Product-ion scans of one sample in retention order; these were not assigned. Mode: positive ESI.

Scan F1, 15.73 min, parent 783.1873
124.0857 2
167.0547 2
184.0793 2
223.0716 1
224.0656 3
225.0569 2
226.0407 1
282.0598 1
283.1559 1
287.0088 2
299.0581 3
300.0777 1
301.0543 3
347.7329 1
351.1806 1
355.0773 2
356.0699 3
357.0706 5
358.0700 5
359.0657 4
361.0247 2
362.0392 1
363.0249 1
373.1044 2
374.0853 1
433.0996 1
482.0514 1
669.3948 2
702.3995 1
713.3629 1
781.1883 100
781.4944 1
781.5575 2
783.1878 59

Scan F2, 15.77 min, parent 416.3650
95.0893 5
135.0631 3
150.0674 27
151.0757 100
152.0788 11
158.9737 4
162.0490 4
163.0796 4
165.0949 3
177.0949 5
191.1076 27
192.1045 6
205.1312 5
371.1850 5
414.2724 4
416.3642 23

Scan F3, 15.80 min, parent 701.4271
184.0726 8
403.2819 3
538.2707 3
641.5027 3
643.5387 6
644.5319 5
645.3525 3
671.3823 5
672.3746 3
699.5179 5
701.4315 100

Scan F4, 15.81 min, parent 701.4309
137.0546 1
184.0721 2
185.0806 1
186.0745 1
197.0790 1
319.2239 1
321.2355 1
417.2558 1
418.2558 1
439.1905 1
640.4998 1
643.5424 2
644.5264 1
646.3801 1
648.3408 1
671.3867 3
672.3818 2
699.5059 1
701.4297 100

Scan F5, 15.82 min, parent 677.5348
91.0528 5
139.0701 5
184.0715 8
323.2542 7
361.1698 5
377.2655 100
378.2705 29
379.2673 6
401.2673 6
419.2423 5
437.1980 8
439.1983 13
451.2103 7
493.1249 5
493.2525 34
494.2562 6
495.2628 42
496.2679 10
549.3154 88
550.3272 13
551.3246 37
552.3199 7
575.4905 8
605.3771 62
606.4006 14
607.3917 24
608.3947 10
617.4975 5
661.4327 25
662.4372 6
663.4558 12
675.4124 5
677.5319 94

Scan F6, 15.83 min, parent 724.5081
439.2093 3
493.2544 2
495.2654 14
496.2682 6
549.3172 5
550.3103 2
551.3264 10
552.3223 4
605.3737 7
606.3746 3
607.3940 6
608.3898 3
661.4384 8
662.4495 3
663.4503 3
664.4547 3
665.4673 1
679.4711 1
685.4343 100
686.3227 2
686.4391 33
687.4531 4

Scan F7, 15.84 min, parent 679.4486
119.0871 9
125.0180 4
323.2579 8
377.1797 4
377.2660 100
378.2682 24
383.1382 4
401.2657 5
437.1826 16
438.1993 8
439.2038 11
440.2057 5
493.2511 56
494.2502 14
495.2659 40
496.2722 21
507.2634 5
549.3123 100
550.3171 25
551.2424 4
551.3293 28
552.3326 16
575.4960 5
605.2872 5
605.3795 63
606.3782 32
607.3860 18
608.4026 5
613.4822 3
661.4401 39
662.4451 14
663.4562 6
677.4398 3
677.4805 10
677.5344 66
679.4585 7

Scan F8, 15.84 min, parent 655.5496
95.0503 7
113.0571 10
162.9998 5
167.0543 6
211.0912 6
277.2531 100
278.2568 19
295.2661 44
296.2650 9
375.2583 6
653.5012 9

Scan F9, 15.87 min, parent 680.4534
327.0762 10
377.2153 10
377.2671 73
378.2675 19
383.1440 38
401.2617 33
402.2619 8
437.1847 30
439.2003 55
440.2086 27
455.1921 16
493.2490 72
494.2550 17
495.2645 100
496.2686 24
497.2614 8
511.2610 81
512.2653 36
513.2500 10
549.3124 93
550.3181 30
551.3315 57
552.3347 23
567.3237 47
568.3298 16
605.3764 65
606.3782 28
607.3887 37
608.4106 10
623.3818 20
624.4005 11
661.4437 27
662.4344 17
663.4590 21
677.5352 43
678.5419 30

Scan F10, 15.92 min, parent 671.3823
195.0943 2
229.1597 2
233.1756 2
415.3054 2
669.4685 2
669.5185 2
669.5844 2
671.3860 100

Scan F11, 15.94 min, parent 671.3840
175.1566 1
215.1774 1
227.1819 1
237.1141 1
242.8156 1
277.2356 1
321.2538 1
331.2205 1
377.2639 1
414.3047 1
611.5000 1
613.5046 1
671.3828 100

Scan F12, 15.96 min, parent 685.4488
123.0381 55
183.1293 55
303.2675 88
625.5034 61
682.5432 81
683.5510 100

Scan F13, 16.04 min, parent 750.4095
91.0563 4
213.0499 3
437.2061 5
683.5547 3
709.3821 100
710.3155 5
710.3824 65
711.2928 4
711.3766 47
712.3856 13
713.3904 3

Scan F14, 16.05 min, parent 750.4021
87.0566 2
213.0558 2
241.0098 2
352.9692 2
497.2715 2
521.2281 2
693.3416 4
694.3611 2
709.3789 100
710.3862 42
711.2777 2
711.3831 41
712.3834 11
713.3646 3
747.6196 2
750.3958 2

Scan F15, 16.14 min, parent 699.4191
215.1654 5
223.0888 5
226.9461 5
306.2069 5
401.2677 6
412.2626 5
419.2501 6
437.1967 5
476.3529 6
629.4772 9
697.4794 8
697.5430 45
699.4161 100

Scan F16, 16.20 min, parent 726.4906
186.1246 1
237.1102 2
253.1052 1
295.1181 1
479.2367 2
493.2558 1
495.2626 3
496.2665 1
535.3015 6
551.2983 2
552.3366 1
553.3593 1
567.2946 1
591.3606 6
592.3622 3
605.3662 1
607.3922 1
647.4232 21
648.4265 11
649.4025 2
655.4902 1
661.4186 1
685.3278 2
685.4344 100
686.3257 2
686.4359 45
687.4417 9
703.4508 1
723.5537 2

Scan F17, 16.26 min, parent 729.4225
177.1000 3
207.1059 3
393.3107 3
491.4008 3
535.2965 4
591.3556 8
592.3800 3
647.4133 4
648.4268 7
649.4251 3
683.4181 6
684.4254 10
685.4335 100
686.4380 90
687.3832 4
687.4423 21
688.4400 9
727.4653 3
727.5673 4
727.6168 3
729.4260 93

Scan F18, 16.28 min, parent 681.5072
105.0667 10
137.0595 16
265.1100 10
337.1462 14
339.1938 10
401.2650 83
402.2665 13
403.2816 31
437.1933 10
439.2070 16
493.2613 18
495.2694 67
496.2594 37
549.3134 18
550.3130 12
551.3248 56
552.3386 19
567.3192 11
605.3687 12
607.3903 17
608.3892 28
621.4819 23
622.4962 16
661.4229 15
663.4529 26
664.4521 12
681.5150 100

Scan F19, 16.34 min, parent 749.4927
209.0760 2
307.1855 2
401.2668 52
402.2682 15
403.2759 6
621.4940 3
681.4060 3
681.5054 70
682.5054 24
683.5185 11
693.3364 3
695.3686 2
709.2103 3
709.3785 100
710.3828 39
711.3827 44
712.3765 7

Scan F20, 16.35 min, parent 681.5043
125.0213 4
132.9887 1
299.2341 2
401.1169 1
401.2653 100
402.2672 26
403.2713 4
439.2010 2
495.2672 6
496.2768 1
549.3163 1
551.3293 5
579.4757 1
607.3994 2
608.4052 2
664.4438 1
679.3724 1
679.4984 1
679.5471 1
681.5059 83

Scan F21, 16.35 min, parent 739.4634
80.9440 5
349.1323 5
401.1943 4
401.2664 59
402.2335 4
402.2753 13
403.2736 6
673.4900 6
681.5034 100
682.3547 4
682.4224 4
682.5087 33
683.5258 5
737.5490 4

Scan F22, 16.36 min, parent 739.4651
291.2143 4
309.1317 4
401.2639 94
402.2687 21
403.2660 5
437.1832 4
591.3509 4
622.3635 4
681.3537 4
681.4471 14
681.5044 100
682.5070 43
683.5143 18
737.5638 7

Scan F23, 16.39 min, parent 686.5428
119.0786 11
323.2534 48
324.2500 11
339.2654 10
385.2688 20
401.2712 20
402.2723 22
403.2753 18
495.2642 9
683.5049 42
684.5602 22
686.5396 100

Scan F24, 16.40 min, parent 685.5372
179.0736 6
195.0809 6
267.1283 6
323.2577 12
324.2550 6
385.2789 13
401.2584 19
402.2704 36
403.2631 5
682.5033 42
683.4461 8
683.5137 27
683.5543 19
685.5388 100

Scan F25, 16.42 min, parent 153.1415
111.0904 8
112.0981 5
125.1046 10
137.1075 7
153.1394 100

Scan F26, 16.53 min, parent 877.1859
136.9958 5
211.0168 4
359.0576 40
361.0540 5
433.0747 25
434.0770 7
467.1021 37
468.0973 13
469.1081 11
470.1159 4
541.1171 100
542.0563 4
542.1168 27
543.1198 27
544.1232 7
615.1355 6
616.1393 10
874.1891 3

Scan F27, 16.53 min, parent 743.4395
239.1270 6
251.1212 4
296.1285 4
683.4089 7
702.4012 19
739.5624 4
740.5455 16
740.6046 7
741.3580 4
741.4692 7
741.5538 7
743.4405 100

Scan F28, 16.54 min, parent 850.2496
149.0487 4
167.0551 11
223.0624 21
224.0662 5
225.0427 13
239.0954 5
267.0007 6
281.0490 10
282.0488 3
285.0109 26
286.0133 4
297.0813 6
299.0620 48
300.0646 8
301.0623 5
303.0179 3
341.0231 7
355.0704 100
356.0704 37
357.0673 16
358.0705 3
358.9854 3
359.0293 51
360.0314 11
361.0251 7
371.1005 28
372.1031 12
373.0862 7
374.0922 3
415.0382 5
429.0343 3
429.0896 21
430.0915 8
431.0830 4
445.1172 6
447.1094 4

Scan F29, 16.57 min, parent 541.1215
137.0536 5
149.0452 4
160.0165 4
167.0585 6
209.0787 12
221.1156 5
236.2362 10
256.2634 20
264.2720 8
265.1872 4
265.2632 5
281.0527 5
282.2761 11
283.2660 5
283.2867 5
284.2639 5
301.0584 10
302.0653 7
311.2917 12
312.2912 4
539.3016 4
541.1202 100

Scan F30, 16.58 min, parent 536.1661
143.8609 6
147.0638 18
149.0467 9
167.0571 39
223.0684 12
225.0502 13
239.1007 7
240.0952 7
256.2553 7
281.0529 20
282.0490 5
282.2866 14
283.0340 10
285.0118 6
299.0612 100
300.0638 32
301.0614 14
318.7922 15
336.7997 24
337.8094 6
343.8199 6
344.9738 20
354.8162 8
359.0379 11
361.7975 6
363.7873 20
377.2631 6
381.8006 24
408.7858 11
415.0342 17
415.8023 6
417.0267 9
426.7958 22
453.7941 14
471.7979 6
489.8001 9

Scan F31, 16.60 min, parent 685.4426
123.0381 1
166.0961 1
237.1143 1
425.2033 1
497.2832 1
609.4039 1
616.4905 1
681.4110 1
682.5453 1
683.5284 1
685.4341 100

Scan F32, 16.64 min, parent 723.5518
109.1038 3
125.1003 3
137.0608 3
328.1764 3
361.2610 4
367.2126 3
439.1938 3
445.2906 18
446.2910 3
495.2535 8
551.3314 6
607.3819 5
663.4525 3
679.4317 3
685.3388 3
685.4346 100
686.4407 24
723.5527 64

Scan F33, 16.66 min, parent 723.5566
179.1017 2
193.0986 3
226.9559 2
243.0379 2
311.1404 2
361.2684 10
362.2768 3
401.2257 2
445.2912 40
446.2976 4
447.3030 2
495.2742 3
551.3347 2
552.3356 2
607.3936 4
647.4319 2
679.4645 3
685.4353 67
686.4415 14
721.4103 2
721.5762 2
723.5500 100

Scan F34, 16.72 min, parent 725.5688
177.0902 2
285.1276 2
363.2728 4
445.2891 3
495.2659 4
551.3272 3
685.2926 2
685.4361 100
686.4363 36
687.4395 9
723.4930 3
723.5489 10
725.5698 55

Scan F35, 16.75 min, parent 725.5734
193.0865 2
311.1373 1
317.2047 2
349.1540 2
363.2946 2
364.2850 3
377.2619 3
445.2837 2
495.2650 3
496.2620 2
591.3591 3
607.3935 3
657.5020 4
658.5029 3
664.5031 2
665.5316 2
666.5511 2
685.3054 3
685.4353 100
686.3375 3
686.4373 50
687.4604 6
723.5456 11
725.5668 73

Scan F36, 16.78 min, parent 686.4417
147.0000 2
193.0857 5
220.9321 2
251.1173 3
335.1711 2
384.1696 2
397.1930 2
684.5353 5
686.4399 100

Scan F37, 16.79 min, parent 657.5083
165.0485 9
192.9969 8
195.0950 7
237.1090 6
296.9962 6
324.9407 5
363.1981 6
375.1538 6
375.2558 21
376.2581 6
377.2639 100
378.2737 17
657.5096 66

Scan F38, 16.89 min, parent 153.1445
96.0801 72
111.0900 78
112.0912 35
125.1077 100

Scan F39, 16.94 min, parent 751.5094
125.0230 2
291.1631 2
309.1642 2
327.2313 2
389.2219 2
401.1987 3
401.2650 63
402.2694 22
403.2721 6
452.2535 2
581.4830 4
624.4823 2
683.5209 100
684.5224 43
685.5245 11
709.2888 2
709.3754 10
710.3876 5
711.3871 5
712.3828 3

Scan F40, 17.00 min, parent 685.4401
125.0224 2
181.0839 2
223.1006 1
311.1449 1
381.1911 2
401.2672 49
402.2681 17
403.2773 3
683.3447 1
683.4319 2
683.5198 39
685.4353 100

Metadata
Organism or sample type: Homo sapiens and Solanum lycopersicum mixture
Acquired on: maXis
Preparation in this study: Extraction in 70/30 MeOH/water, Oasis HLB SPE, resuspension with amitriptyline internal standard. UHPLC on Kinetex C18 or C18 polar columns, Maxis II qTOF, positive mode, triplicate injections.
Material: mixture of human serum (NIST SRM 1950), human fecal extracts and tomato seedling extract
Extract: 70/30 methanol/water, SPE Oasis HLB
Serum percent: 75
Dataset: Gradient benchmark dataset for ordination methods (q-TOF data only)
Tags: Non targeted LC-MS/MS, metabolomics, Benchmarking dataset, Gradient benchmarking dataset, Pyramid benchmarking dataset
